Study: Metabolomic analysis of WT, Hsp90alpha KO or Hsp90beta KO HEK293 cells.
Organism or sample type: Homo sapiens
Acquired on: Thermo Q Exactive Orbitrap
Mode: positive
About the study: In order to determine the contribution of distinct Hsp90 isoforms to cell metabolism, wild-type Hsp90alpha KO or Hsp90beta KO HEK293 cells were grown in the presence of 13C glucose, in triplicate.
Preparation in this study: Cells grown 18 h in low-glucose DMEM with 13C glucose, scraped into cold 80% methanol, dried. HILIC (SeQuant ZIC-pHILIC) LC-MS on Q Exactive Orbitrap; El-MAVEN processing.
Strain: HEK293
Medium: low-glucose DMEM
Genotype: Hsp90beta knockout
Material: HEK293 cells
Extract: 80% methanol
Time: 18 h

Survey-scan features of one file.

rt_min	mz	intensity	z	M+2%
5.56	180.978	3.4e4	-	-
5.58	83.415	4.0e4	-	-
5.61	127.669	5.3e4	-	-
5.61	268.112	4.7e4	-	-
5.61	197.128	4.5e4	-	-
5.61	331.002	2.7e4	-	-
5.63	127.675	6.2e4	-	-
5.63	237.196	2.9e4	-	-
5.65	128.953	3.9e5	-	-
5.65	181.047	6.6e4	-	-
5.65	238.987	5.4e4	-	-
5.65	289.090	4.0e4	-	-
5.67	267.108	3.0e5	-	-
5.67	218.153	2.6e5	-	-
5.67	218.162	8.1e4	-	-
5.67	197.960	4.9e4	-	-
5.67	200.007	2.8e4	-	-
5.69	127.670	6.2e4	-	-
5.69	244.931	2.8e4	-	-
5.71	159.065	2.6e5	1	-
5.71	85.028	2.5e5	-	-
5.71	206.027	9.0e4	-	-
5.71	100.112	5.9e4	-	-
5.71	179.994	4.9e4	-	-
5.71	240.984	3.3e4	-	-
5.71	152.057	3.2e4	-	-
5.71	115.020	3.1e4	-	-
5.73	219.136	3.9e5	-	-
5.73	435.270	1.4e5	1	-
5.73	256.094	6.5e4	-	-
5.73	100.112	4.9e4	-	-
5.73	166.054	3.4e4	-	-
5.73	156.138	2.8e4	-	-
5.75	74.096	3.4e5	-	-
5.75	88.076	2.6e5	-	-
5.75	216.171	5.4e4	-	-
5.75	304.008	4.8e4	-	-
5.75	392.287	3.4e4	-	-
5.75	231.143	2.8e4	-	-
5.77	145.097	4.2e4	-	-
5.77	206.055	4.0e4	-	-
5.77	390.347	3.3e4	-	-
5.77	357.133	3.2e4	-	-
5.79	570.653	2.9e4	-	-
5.82	241.154	1.0e5	-	-
5.84	232.049	1.3e5	-	-
5.84	189.123	9.7e4	-	-
5.84	215.139	5.8e4	-	-
5.84	248.981	3.3e4	-	-
5.84	263.031	2.7e4	-	-
5.86	216.072	5.5e4	-	-
5.86	213.004	3.5e4	-	-
5.86	329.029	3.1e4	-	-
5.88	175.045	8.3e4	-	-
5.88	285.082	6.4e4	-	-
5.88	291.056	5.2e4	-	-
5.88	191.022	4.3e4	-	-
5.88	184.108	3.1e4	-	-
5.88	197.027	3.0e4	-	-
5.92	74.096	3.6e5	-	-
5.92	189.073	1.2e5	-	-
5.92	146.117	8.3e4	-	-
5.92	327.033	8.0e4	-	-
5.92	269.074	4.6e4	-	-
5.92	212.043	3.4e4	-	-
5.92	329.083	3.3e4	-	-
5.92	349.014	3.3e4	-	-
5.92	229.987	2.8e4	-	-
5.92	251.185	2.7e4	-	-
5.94	229.154	1.1e5	-	-
5.94	386.087	6.6e4	-	-
5.94	139.050	6.6e4	-	-
5.94	402.212	3.2e4	-	-
5.96	223.107	3.7e4	-	-
5.99	269.160	2.8e4	-	-
6.05	200.176	2.3e5	1	-
6.07	139.098	1.4e5	-	-
6.07	271.074	7.3e4	-	-
6.09	217.016	5.1e4	-	-
6.09	100.039	4.0e4	-	-
6.12	200.034	2.4e5	1	-
6.12	180.102	1.2e5	1	-
6.12	203.062	5.8e4	-	-
6.12	236.022	5.0e4	-	-
6.12	225.033	5.0e4	-	-
6.12	260.066	3.2e4	-	-
6.12	220.045	3.1e4	-	-
6.12	244.089	2.7e4	-	-
6.14	241.060	1.7e5	-	-
6.14	184.057	1.1e5	-	-
6.14	225.083	7.2e4	-	-
6.14	164.930	5.8e4	-	-
6.14	144.927	5.7e4	-	-
6.14	82.945	4.7e4	-	-
6.14	241.010	4.1e4	-	-
6.14	219.040	3.7e4	-	-
6.14	233.948	3.1e4	-	-
6.16	238.937	4.4e4	-	-
6.16	257.992	3.3e4	-	-
6.16	86.024	3.2e4	-	-
6.18	492.195	3.7e4	-	-
6.20	262.981	1.3e5	-	-
6.20	168.946	3.4e4	-	-
6.22	222.005	3.1e5	-	-
6.22	470.213	9.5e4	1	-
6.22	247.004	8.0e4	1	19
6.22	228.097	7.2e4	-	-
6.25	220.971	4.4e4	-	-
6.25	180.978	3.0e4	-	-
6.29	112.050	1.5e5	-	-
6.29	200.128	5.2e4	-	-
6.33	368.039	5.6e4	-	-
6.33	330.037	4.3e4	-	-
6.33	208.001	4.1e4	-	-
6.33	352.061	3.3e4	-	-
6.35	144.102	3.0e5	1	-
6.35	189.123	1.2e5	-	-
6.35	286.036	1.0e5	-	-
6.35	268.008	8.9e4	-	-
6.35	250.079	6.2e4	-	-
6.35	292.053	5.0e4	-	-
6.35	250.043	4.6e4	-	-
6.38	105.042	3.6e5	-	-
6.38	136.062	2.0e5	-	-
6.38	327.062	9.3e4	1	-
6.38	311.085	6.7e4	-	-
6.38	238.012	5.3e4	-	-
6.38	473.096	4.4e4	-	-
6.38	270.005	4.0e4	-	-
6.38	189.073	3.5e4	-	-
6.40	292.109	8.1e4	-	-
6.40	270.058	3.1e4	-	-
6.40	166.062	2.9e4	-	-
6.40	457.119	2.9e4	-	-
6.42	150.077	1.2e5	-	-
6.42	103.054	9.5e4	-	-
6.42	295.027	7.8e4	-	-
6.42	274.139	2.9e4	-	-
6.42	400.083	2.9e4	-	-
6.44	80.049	3.0e5	1	-
6.44	131.049	2.4e5	1	-
6.44	289.103	1.5e5	1	16
6.44	175.119	1.3e5	-	-
6.44	432.120	8.4e4	-	-
6.44	241.022	7.1e4	-	-
6.44	416.142	6.0e4	1	-
6.44	330.008	5.5e4	-	-
6.44	192.069	5.2e4	-	-
6.44	245.059	5.1e4	-	-
6.44	455.069	5.0e4	-	-
6.44	243.170	4.5e4	-	-
6.44	149.071	3.8e4	-	-
6.44	749.237	3.4e4	-	-
6.44	155.782	3.2e4	-	-
6.44	181.163	3.1e4	-	-
6.44	185.165	3.1e4	-	-
6.44	260.160	3.0e4	-	-
6.46	190.086	3.6e5	1	-
6.46	410.138	3.3e5	1	-
6.46	534.191	3.0e5	1	-
6.46	391.093	2.7e5	-	-
6.46	397.110	2.7e5	-	-
6.46	167.083	2.4e5	-	-
6.46	264.054	2.2e5	1	-
6.46	518.213	1.8e5	1	19
6.46	578.154	1.6e5	1	-
6.46	118.065	1.3e5	-	-
6.46	286.086	1.3e5	-	-
6.46	305.080	1.2e5	1	-
6.46	540.195	1.1e5	1	-
6.46	142.948	9.8e4	-	-
6.46	251.076	8.9e4	-	-
6.46	562.174	7.5e4	1	-
6.46	353.146	6.0e4	-	-
6.46	413.155	5.7e4	-	-
6.46	429.133	5.5e4	-	-
6.46	77.038	4.7e4	-	-
6.46	91.054	4.5e4	-	-
6.46	331.164	4.3e4	-	-
6.46	256.096	4.2e4	-	-
6.46	172.075	4.1e4	-	-
6.46	421.137	3.5e4	-	-
6.46	172.097	3.5e4	-	-
6.46	103.123	3.5e4	-	-
6.46	155.118	3.5e4	-	-
6.46	261.120	3.3e4	-	-
6.46	451.113	2.9e4	-	-
6.46	104.061	2.9e4	-	-
6.46	150.091	2.8e4	-	-
6.48	369.112	3.1e5	1	-
6.48	149.060	2.6e5	1	-
6.48	556.172	1.8e5	1	-
6.48	144.081	1.4e5	-	-
6.48	250.050	7.9e4	-	-
6.48	394.160	7.2e4	-	-
6.48	76.076	4.8e4	-	-
6.48	248.076	4.2e4	-	-
6.48	169.079	3.6e4	-	-
6.48	285.052	2.9e4	-	-
6.48	302.009	2.8e4	-	-
6.50	171.113	3.5e5	1	-
6.50	188.068	1.7e5	-	-
6.50	204.042	4.7e4	-	-
6.50	148.075	3.9e4	-	-
6.50	663.131	2.9e4	-	-
6.50	705.273	2.8e4	-	-
6.52	148.097	2.2e5	-	-
6.52	226.024	7.4e4	-	-
6.52	166.073	7.2e4	-	-
6.52	237.087	5.9e4	-	-
6.52	392.097	5.9e4	-	-
6.52	398.114	5.5e4	-	-
6.52	584.171	5.1e4	-	-
6.52	107.049	4.7e4	-	-
6.52	118.123	4.5e4	-	-
6.52	458.210	3.8e4	-	-
6.52	183.974	3.6e4	-	-
6.52	151.086	3.5e4	-	-
6.52	765.214	3.3e4	-	-
6.52	207.088	2.9e4	-	-
6.52	181.014	2.8e4	-	-
6.54	281.085	1.0e5	-	-
6.54	203.102	7.5e4	-	-
6.54	225.084	6.5e4	-	-
6.54	482.088	4.7e4	-	-
6.54	133.099	4.6e4	-	-
6.54	140.107	3.6e4	-	-
6.54	215.095	3.4e4	-	-
6.56	259.103	7.7e4	-	-
6.56	245.149	3.2e4	-	-
6.58	500.206	1.0e5	-	-
6.58	484.229	9.8e4	1	-
6.58	164.070	7.3e4	-	-
6.58	522.188	6.1e4	-	-
6.58	107.574	3.3e4	-	-
6.58	246.144	3.2e4	-	-
6.60	215.139	1.2e5	-	-
6.60	436.228	6.6e4	-	-
6.60	506.210	5.9e4	-	-
6.60	169.097	4.4e4	-	-
6.60	111.725	3.9e4	-	-
6.60	382.158	3.5e4	-	-
6.62	85.028	1.0e5	-	-
6.62	204.108	8.1e4	-	-
6.62	214.091	6.8e4	-	-
6.62	204.141	4.6e4	-	-
6.62	158.608	3.5e4	-	-
6.64	376.154	2.5e5	1	-
6.64	335.127	2.1e5	1	-
6.64	357.109	1.4e5	1	-
6.64	450.244	1.4e5	1	-
6.64	148.042	1.3e5	-	-
6.64	204.136	1.2e5	-	-
6.64	398.135	9.7e4	-	-
6.64	132.118	9.1e4	-	-
6.64	152.070	7.4e4	-	-
6.64	363.126	7.0e4	-	-
6.64	395.148	6.9e4	-	-
6.64	360.176	6.5e4	-	-
6.64	544.170	6.1e4	-	-
6.64	379.171	5.0e4	-	-
6.66	226.105	3.1e5	1	-
6.66	132.113	1.3e5	-	-
6.66	510.186	9.3e4	-	-
6.66	301.142	6.5e4	-	-
6.66	136.112	6.2e4	-	-
6.66	863.841	4.8e4	-	-
6.66	467.225	4.4e4	-	-
6.66	145.049	4.4e4	-	-
6.66	329.181	3.3e4	-	-
6.68	132.093	1.5e5	-	-
6.68	166.097	1.4e5	-	-
6.68	92.424	8.3e4	-	-
6.68	127.072	6.5e4	-	-
6.68	494.208	5.4e4	-	-
6.68	99.055	5.1e4	-	-
6.68	433.241	4.6e4	-	-
6.68	273.690	4.0e4	-	-
6.68	148.060	3.9e4	-	-
6.68	321.656	3.6e4	-	-
6.70	132.111	1.5e5	-	-
6.70	205.121	1.5e5	-	-
6.70	85.028	1.3e5	-	-
6.70	132.091	1.2e5	-	-
6.70	293.128	8.3e4	-	-
6.70	160.097	5.8e4	-	-
6.70	229.227	5.4e4	-	-
6.70	289.069	4.4e4	-	-
6.72	132.094	3.8e5	1	9
6.72	133.107	2.5e5	-	-
6.72	364.151	2.5e5	1	-
6.72	416.260	2.2e5	1	-
6.72	466.222	1.6e5	-	-
6.72	345.186	1.5e5	1	-
6.72	252.101	1.0e5	-	-
6.72	488.204	6.3e4	-	-
6.72	75.031	4.7e4	-	-
6.72	77.724	4.1e4	-	-
6.74	132.108	3.6e5	-	-
6.74	432.237	2.0e5	-	-
6.74	361.164	1.7e5	1	-
6.74	326.192	1.2e5	1	-
6.74	118.081	1.1e5	-	-
6.74	438.242	9.9e4	-	-
6.74	476.201	8.1e4	-	-
6.74	132.120	7.4e4	-	-
6.74	329.142	7.3e4	-	-
6.74	460.223	6.4e4	-	-
6.74	228.111	6.2e4	-	-
6.74	182.048	5.9e4	-	-
6.74	217.092	5.8e4	-	-
6.74	230.069	5.7e4	-	-
6.74	132.134	4.9e4	-	-
6.74	231.097	4.4e4	-	-
6.74	191.048	3.7e4	-	-
6.76	472.226	7.9e4	-	-
6.76	348.174	6.9e4	-	-
6.76	170.096	6.8e4	-	-
6.76	383.145	6.6e4	-	-
6.76	234.024	6.1e4	-	-
6.76	454.219	5.8e4	-	-
6.76	86.099	4.3e4	-	-
6.76	102.032	4.3e4	-	-
6.76	154.084	3.5e4	-	-
6.78	185.058	9.6e4	-	-
6.78	175.108	8.0e4	-	-
6.78	192.102	6.2e4	-	-
6.78	110.071	3.2e4	-	-
6.78	261.043	3.0e4	-	-
6.80	118.081	2.4e5	-	-
6.80	321.201	9.8e4	-	-
6.80	156.102	3.5e4	-	-
6.80	111.092	3.3e4	-	-
6.83	303.191	7.9e4	-	-
6.83	134.027	7.1e4	-	-
6.83	213.142	5.9e4	-	-
6.83	118.123	4.8e4	-	-
6.83	251.068	2.9e4	-	-
6.85	156.042	2.4e5	-	-
6.85	149.071	5.1e4	-	-
6.85	405.127	3.2e4	-	-
6.85	291.640	3.2e4	-	-
6.85	253.056	3.1e4	-	-
6.85	217.107	3.1e4	-	-
6.85	304.248	2.8e4	-	-
6.87	79.029	2.1e5	-	-
6.87	408.148	5.0e4	-	-
6.87	445.125	5.0e4	-	-
6.87	334.054	3.8e4	-	-
6.87	289.103	3.4e4	-	-
6.87	216.058	3.1e4	-	-
6.87	407.166	2.9e4	-	-
6.89	209.092	2.4e5	1	-
6.89	423.143	7.3e4	-	-
6.89	349.059	6.0e4	-	-
6.89	247.166	5.9e4	-	-
6.89	128.954	5.7e4	-	-
6.89	192.065	4.8e4	-	-
6.89	135.055	4.6e4	-	-
6.89	297.105	3.5e4	-	-
6.91	118.082	2.4e5	-	-
6.91	119.083	1.3e5	-	-
6.91	322.040	7.9e4	-	-
6.91	97.076	5.3e4	-	-
6.91	118.093	5.0e4	-	-
6.91	283.113	5.0e4	-	-
6.91	155.081	4.4e4	-	-
6.91	300.058	3.2e4	-	-
6.91	193.143	3.1e4	-	-
6.91	255.145	2.8e4	-	-
6.91	127.050	2.8e4	-	-
6.91	112.076	2.7e4	-	-
6.93	359.178	1.2e5	-	-
6.93	340.068	7.0e4	-	-
6.93	275.123	5.1e4	-	-
6.93	362.058	4.6e4	-	-
6.93	275.108	4.0e4	-	-
6.93	310.053	3.3e4	-	-
6.93	168.123	2.8e4	-	-
6.93	532.162	2.8e4	-	-
6.93	396.166	2.7e4	-	-
6.95	499.156	1.7e5	1	-
6.95	297.090	9.1e4	-	-
6.95	257.074	8.7e4	-	-
6.95	295.083	8.3e4	-	-
6.95	461.197	7.7e4	1	-
6.95	478.178	6.1e4	-	-
6.95	559.150	5.9e4	-	-
6.95	453.187	5.1e4	-	-
6.95	740.249	4.4e4	-	-
6.95	273.101	4.1e4	-	-
6.95	313.051	3.8e4	-	-
6.95	178.072	2.8e4	-	-
6.97	80.049	3.7e5	-	-
6.97	188.128	5.8e4	-	-
6.97	138.043	5.4e4	-	-
6.97	327.077	4.9e4	-	-
6.97	148.770	4.9e4	-	-
6.97	159.157	4.6e4	-	-
6.97	280.055	4.6e4	-	-
